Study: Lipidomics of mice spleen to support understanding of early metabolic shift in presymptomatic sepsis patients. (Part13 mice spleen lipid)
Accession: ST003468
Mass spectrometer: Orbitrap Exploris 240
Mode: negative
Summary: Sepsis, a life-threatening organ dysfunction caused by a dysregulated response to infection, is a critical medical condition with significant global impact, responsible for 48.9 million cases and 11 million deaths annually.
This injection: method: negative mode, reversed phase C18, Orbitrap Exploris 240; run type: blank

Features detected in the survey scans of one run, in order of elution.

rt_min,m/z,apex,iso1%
17.80,351.942,2.2e4,-
17.82,802.817,2.4e4,-
17.82,363.942,2.3e4,-
17.82,380.159,2.3e4,-
17.82,840.789,2.2e4,-
17.82,354.849,2.2e4,-
17.83,766.786,2.8e4,-
17.83,706.812,2.7e4,-
17.83,1101.878,2.6e4,-
17.83,494.835,2.5e4,-
17.85,233.930,2.9e4,-
17.86,624.862,2.7e4,-
17.86,228.963,2.6e4,-
17.86,385.938,2.5e4,-
17.86,516.826,2.4e4,-
17.86,239.067,2.2e4,-
17.87,569.847,2.7e4,-
17.87,591.837,2.6e4,-
17.87,588.826,2.2e4,-
17.88,776.814,4.3e4,-
17.88,420.899,3.6e4,-
17.88,394.175,2.1e4,-
17.89,341.109,2.2e4,-
17.90,720.789,3.2e4,-
17.90,494.836,3.1e4,-
17.90,808.835,2.5e4,-
17.90,341.913,2.3e4,-
17.91,340.899,2.9e4,-
17.91,337.205,2.4e4,-
17.91,574.177,2.2e4,-
17.92,617.227,2.6e4,-
17.92,360.857,2.4e4,-
17.92,626.253,2.2e4,-
17.93,689.848,2.9e4,-
17.93,419.320,2.1e4,-
17.95,1102.881,2.4e4,-
17.95,705.821,2.2e4,-
17.96,369.904,2.9e4,-
17.96,514.164,2.3e4,-
17.96,809.849,2.3e4,-
17.96,455.863,2.2e4,-
17.96,274.960,2.1e4,-
17.97,309.174,5.0e4,-
17.97,589.841,3.4e4,-
17.97,633.821,3.4e4,-
17.97,844.799,2.4e4,-
17.97,543.846,2.4e4,-
17.98,228.846,2.9e4,-
17.98,307.922,2.4e4,-
17.98,792.788,2.1e4,-
17.98,422.836,2.1e4,-
17.99,626.547,2.7e4,-
18.00,424.911,2.7e4,-
18.01,793.803,2.2e4,-
18.02,301.863,3.2e4,-
18.02,1101.877,3.2e4,-
18.02,815.795,2.8e4,-
18.02,588.826,2.8e4,-
18.02,456.879,2.7e4,-
18.02,529.869,2.1e4,-
18.03,239.903,2.2e4,-
18.04,628.795,2.5e4,-
18.06,679.819,3.8e4,-
18.06,515.132,3.1e4,-
18.06,453.867,2.7e4,-
18.06,426.848,2.5e4,-
18.06,716.841,2.1e4,-
18.07,517.112,2.9e4,-
18.08,390.880,3.3e4,-
18.08,1102.882,3.0e4,-
18.08,523.849,2.1e4,-
18.08,345.171,2.1e4,-
18.08,788.780,2.1e4,-
18.09,521.913,2.7e4,-
18.09,808.834,2.7e4,-
18.09,854.830,2.3e4,-
18.09,773.809,2.1e4,-
18.10,420.841,2.9e4,-
18.10,460.865,2.4e4,-
18.11,322.893,2.8e4,-
18.11,277.067,2.3e4,-
18.11,632.808,2.3e4,-
18.11,712.839,2.2e4,-
18.12,321.904,3.0e4,-
18.12,290.873,2.2e4,-
18.12,273.918,2.2e4,-
18.13,417.899,2.5e4,-
18.13,596.839,2.4e4,-
18.13,695.793,2.3e4,-
18.13,223.886,2.2e4,-
18.13,344.997,2.1e4,-
18.13,271.228,2.1e4,-
18.14,494.836,2.2e4,-
18.14,735.845,2.2e4,-
18.14,866.795,2.1e4,-
18.15,656.813,2.6e4,-
18.15,528.852,2.6e4,-
18.15,487.306,2.1e4,-
18.16,626.798,2.8e4,-
18.16,612.849,2.7e4,-
